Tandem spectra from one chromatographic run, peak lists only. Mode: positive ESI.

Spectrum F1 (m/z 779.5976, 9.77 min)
M/Z	779.5999	777.5569	735.5894	719.4952	521.3994	409.2733	391.2597	365.3011	363.2676	315.2615	308.2596	307.2578	297.1396	255.2106	251.1384	184.0757	165.0890	151.0724
INTENSITY	999	36	31	21	70	60	78	27	23	23	44	60	27	23	26	125	22	30

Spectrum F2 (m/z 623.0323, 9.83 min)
M/Z	623.0294	558.0179	541.0094	540.0061	477.9954	475.9971	457.9825	455.9863	434.3803	415.9720	413.9777	405.3769	393.9713	353.9500	351.9531	204.9736	155.0742	128.0782
INTENSITY	999	331	108	829	235	234	135	206	95	122	150	182	161	137	97	69	106	85

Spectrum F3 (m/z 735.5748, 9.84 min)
M/Z	735.5708	645.4904	642.5481	605.4639	591.5032	309.2705	308.2684	307.2635	299.0452	270.1966	257.2310	217.1872	189.1683	175.0777	165.0933	147.1188	135.1212	111.0766
INTENSITY	999	20	20	19	21	32	25	41	18	25	22	22	22	21	22	30	18	23

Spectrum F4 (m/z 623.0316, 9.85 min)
M/Z	623.0324	559.0106	558.0151	540.0054	477.9885	475.9949	455.9893	416.9795	415.9724	413.9825	405.3731	393.9700	351.9529	333.9486	331.9518	329.9588	269.9442	125.9917
INTENSITY	871	95	508	999	239	183	160	82	123	62	146	239	69	91	139	83	67	70

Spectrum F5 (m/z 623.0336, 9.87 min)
M/Z	623.0309	602.0114	558.0148	540.0080	477.9885	475.9965	457.9802	455.9888	413.9825	405.3698	393.9682	363.3209	354.9437	351.9552	331.9552	329.9585	292.9232	204.9729
INTENSITY	945	94	384	999	410	243	96	264	95	200	157	91	97	203	116	110	102	86

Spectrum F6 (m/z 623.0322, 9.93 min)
M/Z	623.0356	559.0139	558.0161	541.0119	540.0067	478.9946	477.9868	475.9952	455.9842	415.9695	413.9779	393.9666	373.9554	351.9617	331.9580	291.9426	289.9453	125.9920
INTENSITY	999	122	386	137	855	65	445	377	270	167	155	124	71	93	86	98	158	81

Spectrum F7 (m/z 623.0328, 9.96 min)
M/Z	623.0279	559.0148	558.0205	541.0070	540.0039	478.9561	477.9906	475.9969	457.9819	455.9834	415.9698	413.9774	395.9775	393.9691	373.9625	351.9621	331.9529	287.9475
INTENSITY	832	61	484	224	999	72	454	282	80	96	139	271	68	290	60	97	162	107

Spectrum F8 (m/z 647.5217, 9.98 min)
M/Z	647.5213	645.5433	645.4864	377.2231	363.3311	313.2900	308.2669	257.2243	215.1786	209.1848	208.1370	187.1474	173.0999	159.1136	151.1459	147.1143	145.1051	125.0929
INTENSITY	999	27	27	23	24	27	23	25	40	27	29	23	29	28	30	26	25	24

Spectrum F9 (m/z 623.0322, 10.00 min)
M/Z	623.0359	558.0197	541.0127	540.0070	478.9805	477.9909	475.9948	457.9806	455.9872	415.9724	413.9775	393.9713	353.9513	351.9631	331.9532	311.9583	290.9300	245.9330
INTENSITY	970	270	84	999	66	455	250	68	171	197	159	151	67	110	88	67	81	105

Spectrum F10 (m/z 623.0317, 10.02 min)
M/Z	623.0349	558.0159	541.0067	540.0046	477.9902	475.9935	457.9757	455.9857	415.9716	413.9751	411.9673	393.9694	373.9632	353.9556	351.9651	333.9497	331.9570	289.9429
INTENSITY	999	338	121	889	484	376	86	189	242	244	62	272	66	72	116	69	105	68

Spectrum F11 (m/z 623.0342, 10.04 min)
M/Z	623.0336	558.0168	541.0157	540.0093	478.9950	477.9935	475.9970	457.9927	455.9865	415.9695	413.9811	411.9815	393.9730	373.9634	351.9587	331.9536	311.9496	289.9431
INTENSITY	810	319	132	999	80	285	340	77	178	194	292	69	337	75	75	101	92	162

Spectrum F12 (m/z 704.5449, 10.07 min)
M/Z	704.5438	701.6285	592.4114	462.2841	435.2906	434.2934	351.1642	350.1608	323.1690	322.1656	304.1556	286.1443	276.1561	245.1176	235.1310	226.1215	190.1230	188.1064
INTENSITY	333	218	259	531	215	576	211	534	381	999	843	698	177	588	202	163	508	215

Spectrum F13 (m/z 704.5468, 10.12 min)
M/Z	704.5418	701.6437	462.2856	434.2865	350.1539	332.1591	323.1664	322.1668	305.1667	304.1515	287.1467	286.1447	281.1328	276.1618	245.1179	221.1574	199.1139	190.1229
INTENSITY	177	93	366	417	741	81	287	999	134	737	169	501	155	107	252	83	87	400

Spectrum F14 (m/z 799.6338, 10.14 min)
M/Z	799.6238	780.6337	620.5962	619.5836	618.5776	602.5721	601.5635	600.5694	356.3607	338.3468	280.2619	263.2548	262.2538	250.2521	245.2246	231.2135	165.1657	159.1171
INTENSITY	451	30	31	37	121	43	71	156	37	42	52	190	999	90	41	34	37	30

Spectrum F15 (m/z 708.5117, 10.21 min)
M/Z	706.5913	665.4601	664.4541	663.4541	609.3911	608.3952	607.3914	553.3369	552.3320	551.3268	497.2780	496.2712	495.2646	440.2079	439.2016	411.3627	383.1387	137.1294
INTENSITY	123	50	223	477	54	300	873	77	428	999	58	311	843	75	164	37	44	36

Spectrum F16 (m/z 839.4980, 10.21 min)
M/Z	839.5102	837.6638	836.6219	614.4861	613.4783	602.2585	601.2615	579.2932	504.4487	461.3511	432.3578	375.2493	372.2572	355.1821	353.2657	341.0458	334.1526	186.1433
INTENSITY	114	54	50	447	999	72	84	175	43	43	52	138	51	51	245	62	44	43

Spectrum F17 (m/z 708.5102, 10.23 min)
M/Z	708.5134	665.4587	664.4569	663.4523	610.4000	609.3994	608.3937	607.3901	553.3338	552.3304	551.3278	497.2711	496.2686	495.2650	440.2044	439.2017	383.1399	283.2638
INTENSITY	10	55	205	441	10	65	314	745	65	320	964	60	292	999	52	193	27	14

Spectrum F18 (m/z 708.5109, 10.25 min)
M/Z	708.5111	665.4600	664.4552	663.4512	609.3952	608.3927	607.3884	553.3334	552.3301	551.3268	497.2711	496.2677	495.2644	440.2054	439.2024	383.1403	283.2626
INTENSITY	10	51	230	499	78	328	820	73	367	997	57	323	999	55	210	29	22

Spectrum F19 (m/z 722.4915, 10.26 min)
M/Z	686.4349	685.4350	665.4643	664.4550	663.4541	609.3992	608.3911	607.3904	577.5239	553.3340	552.3295	551.3282	497.2715	496.2687	495.2656	440.2049	439.2039	383.1430
INTENSITY	41	645	55	161	318	49	213	635	24	64	287	999	83	251	927	52	207	40

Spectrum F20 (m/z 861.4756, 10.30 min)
M/Z	861.4788	689.4980	651.2148	639.4904	605.2443	583.2452	513.3477	456.2675	359.0376	323.1993	303.2277	283.0311	270.9754	255.2421	211.1481	171.1144	147.1182	136.0917
INTENSITY	999	61	56	143	116	270	66	56	56	68	49	53	77	52	53	57	56	76

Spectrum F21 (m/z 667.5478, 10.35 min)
M/Z	667.5488	665.4256	622.0203	573.4875	496.2705	391.1917	284.2678	283.2696	281.0985	189.1660	185.1395	165.1687	159.1151	151.1438	149.1310	147.0653	133.1098	113.0927
INTENSITY	999	17	16	23	15	20	17	27	15	21	18	15	15	16	15	15	15	19

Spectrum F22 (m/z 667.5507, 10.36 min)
M/Z	667.5488	650.5517	573.4908	551.5038	285.2680	267.1175	261.2180	213.1526	185.1381	177.1628	163.1433	161.1315	145.1038	131.0888	125.1001	124.0913	119.0894	95.0828
INTENSITY	999	17	24	16	20	21	20	16	24	26	21	16	20	21	18	19	16	17

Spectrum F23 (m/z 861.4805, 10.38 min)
M/Z	861.4772	626.2748	625.2766	605.2273	584.2567	583.2493	582.2252	521.2582	405.1754	377.3627	341.2166	315.2260	283.0924	253.1982	204.1455	201.1611	194.0958	189.1660
INTENSITY	999	71	102	141	56	99	76	53	54	63	50	61	79	60	54	98	55	62

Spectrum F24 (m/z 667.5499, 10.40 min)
M/Z	667.5455	665.5431	622.0297	573.4832	315.2151	309.2801	299.3010	299.2021	285.2668	283.2607	282.2807	267.2115	259.2002	236.1720	193.0382	157.9799	149.0951	137.1387
INTENSITY	999	57	117	90	52	51	69	48	55	80	63	51	51	47	64	51	51	59

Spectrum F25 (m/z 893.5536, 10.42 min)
M/Z	893.5524	891.5862	890.5732	890.5366	889.5661	617.2662	616.2684	615.2576	612.2620	611.2579	610.2484	583.2350	555.2374	551.2186	541.2252	540.2421	539.2411	119.0878
INTENSITY	245	56	46	39	36	45	91	270	110	113	51	73	29	68	47	328	999	29

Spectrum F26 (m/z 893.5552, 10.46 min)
M/Z	893.5530	891.5336	890.5499	889.5511	616.2604	615.2620	614.2435	613.2593	612.2470	611.2549	610.2388	583.2360	552.2350	551.2283	541.2410	540.2440	539.2421	509.1952
INTENSITY	225	41	75	71	92	234	52	46	87	187	65	79	81	83	102	420	999	30

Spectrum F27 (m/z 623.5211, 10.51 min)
M/Z	623.5225	558.0184	542.0066	540.9966	540.0080	477.9890	475.9974	457.9887	455.9831	415.9725	413.9810	393.9723	373.9668	371.9716	351.9686	331.9503	329.9625	247.9275
INTENSITY	999	318	51	86	601	404	212	102	106	92	138	264	76	55	48	108	54	50

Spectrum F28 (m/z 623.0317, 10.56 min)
M/Z	623.0293	558.0172	540.0043	477.9859	475.9884	457.9808	455.9838	415.9738	413.9807	393.9700	353.9604	351.9605	331.9467	311.9498	289.9429	287.9450	269.9368	246.9292
INTENSITY	979	385	999	392	217	120	208	224	132	223	88	138	84	89	101	85	110	84

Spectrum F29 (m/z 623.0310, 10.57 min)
M/Z	623.0292	602.0281	558.0172	541.0113	540.0063	477.9884	475.9846	455.9893	415.9746	413.9776	393.9695	391.9718	373.9579	351.9597	331.9538	311.9443	289.9398	269.9366
INTENSITY	871	174	268	253	999	575	228	255	255	213	413	118	129	190	225	95	170	95

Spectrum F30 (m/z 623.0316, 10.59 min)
M/Z	623.0316	558.0162	541.0070	540.0079	477.9903	475.9889	455.9868	415.9747	413.9774	394.9758	393.9717	352.9466	351.9602	331.9504	289.9403	287.9496	245.9366	125.9896
INTENSITY	714	311	125	999	409	323	254	204	150	77	335	75	97	160	136	127	82	90

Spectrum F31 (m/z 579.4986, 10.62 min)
M/Z	579.4973	537.5221	476.2856	423.4426	422.4199	373.2356	309.1742	299.3010	283.2743	282.2767	282.1377	281.2977	280.1562	272.1046	231.0948	221.1822	122.1034	105.0670
INTENSITY	999	58	36	38	87	39	49	153	40	172	35	103	38	37	44	34	45	38

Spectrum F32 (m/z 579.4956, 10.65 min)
M/Z	579.4947	559.3239	509.4614	301.1609	282.2816	281.2467	259.0769	243.1699	239.1752	197.0914	177.1439	156.1143	133.0833	107.0747	97.1019
INTENSITY	999	43	41	48	454	46	49	55	49	44	40	56	46	49	64

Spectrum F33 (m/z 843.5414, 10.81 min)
M/Z	843.5478	841.5202	617.4900	616.5096	615.5004	579.2770	566.2426	565.2465	522.2521	521.2534	504.2453	503.2475	491.2085	353.2607	197.0780	181.1225	177.1745	117.0843
INTENSITY	57	58	49	68	161	64	296	999	110	72	230	579	51	55	54	44	62	45

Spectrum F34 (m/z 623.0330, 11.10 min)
M/Z	623.0328	558.0136	540.0057	479.0007	477.9886	475.9936	455.9826	415.9785	413.9737	395.9684	393.9701	333.9537	331.9515	290.9283	289.9411	269.9313	247.9290	99.9976
INTENSITY	999	326	793	96	303	169	295	132	118	98	255	129	96	180	178	94	101	105

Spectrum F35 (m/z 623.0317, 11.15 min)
M/Z	623.0314	558.0236	541.0052	540.0034	494.0045	477.9878	475.9928	455.9826	415.9735	413.9828	395.9718	393.9771	352.9521	331.9559	274.9217	265.9456	243.9350	208.9729
INTENSITY	999	239	124	867	84	327	316	255	94	130	119	174	96	107	79	108	84	95

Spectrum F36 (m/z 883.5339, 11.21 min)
M/Z	883.5356	869.5593	827.5479	825.5338	658.3940	609.2755	607.2580	606.2448	605.2380	593.2833	575.2685	515.2303	272.0693	228.0469	217.0396	215.1899	193.1588	189.1749
INTENSITY	845	131	152	123	94	120	344	522	999	155	202	126	98	91	93	112	136	136

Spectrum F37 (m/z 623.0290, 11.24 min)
M/Z	623.0253	559.0159	558.0219	540.0060	520.0070	478.9998	477.9818	475.9886	455.9850	433.9852	411.9931	370.9558	329.9569	316.9495	271.9344	269.9417	248.9852	247.9344
INTENSITY	815	205	399	999	131	214	451	342	329	146	135	142	135	126	127	146	159	212

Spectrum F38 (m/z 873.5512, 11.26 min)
M/Z	873.5590	871.5826	598.2510	597.2534	597.1780	596.2531	595.2515	594.2521	593.2896	592.2672	536.2411	535.2336	489.2306	469.0313	383.2885	323.2348	204.0985	101.0593
INTENSITY	372	86	45	112	43	254	999	183	94	60	186	333	39	44	43	41	63	61

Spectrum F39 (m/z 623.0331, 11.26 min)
M/Z	623.0321	558.0175	540.0059	478.9728	477.9861	475.9965	455.9941	434.9756	393.9647	373.9672	349.9634	340.9264	333.9478	289.9435	206.9668	204.9747	186.9605	125.9759
INTENSITY	999	445	899	212	677	745	378	181	308	210	188	177	174	210	165	329	219	168

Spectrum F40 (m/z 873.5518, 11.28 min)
M/Z	873.5468	871.5885	597.2551	596.2590	595.2533	594.2437	593.2729	592.0829	567.2700	567.2368	537.2308	536.2348	535.2353	533.2650	521.2450	504.2909	503.2445	215.1773
INTENSITY	481	23	72	298	999	280	110	19	21	21	45	125	617	47	22	24	28	24

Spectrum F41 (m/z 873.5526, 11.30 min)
M/Z	873.5532	871.5823	597.2592	596.2572	595.2546	594.2455	593.2626	592.2628	568.2626	562.2329	537.2364	536.2355	535.2344	498.3329	463.2090	352.2068	231.2090	97.1028
INTENSITY	543	69	57	467	999	262	78	37	32	45	61	303	846	34	33	30	37	32

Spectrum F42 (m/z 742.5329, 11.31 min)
M/Z	739.5953	705.5359	599.5110	572.4678	551.5054	463.2244	461.1937	459.1853	421.3306	356.0694	259.2391	257.0496	239.2367	199.1486	195.0026	177.1650	147.1143	132.1013
INTENSITY	59	62	127	58	137	70	53	136	56	66	82	57	105	53	999	54	74	70

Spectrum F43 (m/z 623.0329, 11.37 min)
M/Z	623.0343	621.4622	558.0193	540.0053	496.0049	478.9720	477.9909	475.9947	455.9895	415.9738	413.9717	393.9747	331.9621	311.9448	289.9401	269.9387	203.1677	159.1190
INTENSITY	999	87	358	974	82	162	215	582	149	316	130	339	196	85	100	90	82	81

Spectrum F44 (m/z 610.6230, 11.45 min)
M/Z	607.5200	567.5767	566.5684	565.5739	328.3377	327.3363	327.2967	312.3220	311.3160	310.3099	309.3291	300.3105	299.3077	283.2765	282.2786	281.2936	184.0758	163.1530
INTENSITY	14	22	34	132	105	319	22	16	192	999	224	108	377	130	933	260	14	15

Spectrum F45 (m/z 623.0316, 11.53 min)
M/Z	623.0301	558.0115	541.0217	540.0087	496.0114	477.9902	475.9974	455.9973	415.9698	413.9805	395.9641	393.9724	353.9591	331.9530	309.9511	274.9191	248.9814	247.9335
INTENSITY	639	300	94	999	61	399	76	167	74	157	118	281	71	64	62	72	68	125

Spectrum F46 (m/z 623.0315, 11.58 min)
M/Z	623.0328	558.0150	541.0061	540.0081	477.9881	475.9943	455.9832	416.9630	413.9703	393.9745	373.9546	352.9440	351.9575	331.9513	309.9473	269.9350	247.9969	206.9712
INTENSITY	712	294	119	999	264	274	106	105	97	171	102	105	117	83	85	81	95	102

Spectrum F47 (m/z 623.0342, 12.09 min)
M/Z	623.0322	559.0114	558.0194	541.0094	540.0057	477.9885	475.9946	455.9932	415.9694	413.9761	393.9665	351.9643	349.9643	331.9507	290.0071	289.9401	287.9529	247.9315
INTENSITY	999	55	272	89	991	365	248	175	206	157	181	87	63	95	58	66	80	84

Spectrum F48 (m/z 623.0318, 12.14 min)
M/Z	623.0315	558.0190	541.0111	540.0056	477.9886	475.9947	457.9829	455.9866	415.9724	413.9772	393.9707	353.9533	351.9586	331.9532	311.9452	290.9285	289.9431	287.9465
INTENSITY	987	299	137	999	347	251	61	149	143	118	232	55	85	160	57	58	85	52

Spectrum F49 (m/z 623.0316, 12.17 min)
M/Z	623.0321	558.0178	541.0088	540.0062	478.9868	477.9904	475.9931	457.9827	455.9874	415.9734	413.9767	395.9673	393.9707	351.9601	331.9529	291.9388	289.9447	125.9914
INTENSITY	983	338	130	999	59	363	248	73	225	135	160	48	232	95	121	60	67	48

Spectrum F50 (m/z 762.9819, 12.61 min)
M/Z	739.9581	721.9557	705.9783	696.9759	695.9725	694.9705	678.9680	677.9642	622.0287	602.0275	592.8948	582.0131	540.0103	477.9830	475.9987	357.0652	266.9138	232.9334
INTENSITY	371	547	190	233	999	101	122	419	138	422	92	97	208	110	149	126	96	91

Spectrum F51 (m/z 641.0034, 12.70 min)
M/Z	641.0044	622.0343	603.0249	602.0253	597.9388	540.0178	539.3652	510.2110	496.8651	494.7510	463.1126	380.4233	334.8108	321.9040	313.1490	220.9915	208.8849	100.0746
INTENSITY	274	221	141	999	112	148	118	112	135	178	154	137	126	124	114	124	114	129

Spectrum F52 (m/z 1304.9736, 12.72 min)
M/Z	1304.9832	1185.3242	1121.3693	917.2623	872.5517	724.9850	713.9514	712.9692	711.9594	704.9722	703.9621	702.9683	701.9611	685.9496	683.9498	623.0253	622.0274	315.0740
INTENSITY	351	69	56	67	63	91	99	63	116	58	726	258	999	105	129	69	365	80

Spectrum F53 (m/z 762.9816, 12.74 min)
M/Z	740.9575	739.9615	722.9634	721.9500	705.9894	696.9899	695.9734	678.9663	677.9683	623.0336	622.0380	602.0172	540.0068	520.0134	457.9892	455.9824	415.9720	393.9794
INTENSITY	128	406	136	521	131	179	940	129	999	118	250	449	252	139	179	109	118	106

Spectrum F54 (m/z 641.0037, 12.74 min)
M/Z	622.0299	603.0236	602.0223	584.9688	545.9781	540.0162	531.3581	523.7628	517.9966	504.7313	456.9816	444.8154	434.8979	350.9416	348.8355	324.9189	267.9254	251.9068
INTENSITY	363	298	999	95	120	213	90	88	126	132	88	95	107	120	88	147	91	90

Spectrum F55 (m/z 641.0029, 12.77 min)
M/Z	641.0087	622.0366	603.0223	602.0165	582.0363	580.8811	570.9344	557.1403	544.8223	510.8031	493.9217	488.1772	415.0639	357.0530	333.7172	266.9202	212.0460	210.1323
INTENSITY	252	437	109	999	180	103	97	105	103	105	109	131	114	114	136	141	100	108

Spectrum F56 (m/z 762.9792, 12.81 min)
M/Z	740.9770	739.9634	722.9562	721.9581	705.9677	696.9695	695.9797	694.9730	678.9727	677.9641	676.9698	675.9625	622.0259	615.9420	602.0227	540.0032	522.9985	455.9894
INTENSITY	191	503	127	602	101	152	999	101	105	649	98	105	211	97	438	340	105	127

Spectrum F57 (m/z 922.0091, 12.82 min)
M/Z	922.0057	907.3405	895.7537	812.5040	808.6523	683.4262	623.0295	622.0362	523.9797	518.4177	501.2398	404.8937	355.0682	323.9249	305.2495	301.1425	193.0067	188.9560
INTENSITY	999	86	64	56	87	73	117	219	58	66	74	58	68	58	120	68	60	74

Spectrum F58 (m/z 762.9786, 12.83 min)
M/Z	740.9679	739.9639	737.9559	722.9420	721.9474	713.9654	711.9695	696.9808	695.9709	693.9650	678.9689	677.9644	675.9479	622.0240	602.0248	582.0164	540.0063	393.9669
INTENSITY	176	760	108	120	554	113	129	194	912	241	169	999	136	238	880	104	181	111

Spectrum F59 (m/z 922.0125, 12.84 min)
M/Z	922.0084	773.9485	743.6484	722.6630	711.8997	709.0110	687.1704	622.0305	578.8740	540.0046	500.7023	485.2657	484.7633	355.0800	354.8343	281.9148	275.0571	250.0435
INTENSITY	999	67	80	56	76	64	65	250	74	58	58	75	57	55	67	55	64	55

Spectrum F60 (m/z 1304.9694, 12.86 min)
M/Z	1304.9619	1047.5413	791.4569	724.9692	713.9437	711.9570	704.9532	703.9565	702.9787	701.9600	685.9492	684.9465	683.9766	623.0316	622.0379	465.0265	390.9579	133.1005
INTENSITY	224	64	52	57	50	89	86	501	155	999	68	77	74	57	230	57	53	52

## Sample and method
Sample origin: Atta texana
Acquired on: maXis
Material: fungus garden
Method: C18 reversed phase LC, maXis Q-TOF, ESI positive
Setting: fungus garden layer A
Extract: dichloromethane-methanol (2:1)
Dataset: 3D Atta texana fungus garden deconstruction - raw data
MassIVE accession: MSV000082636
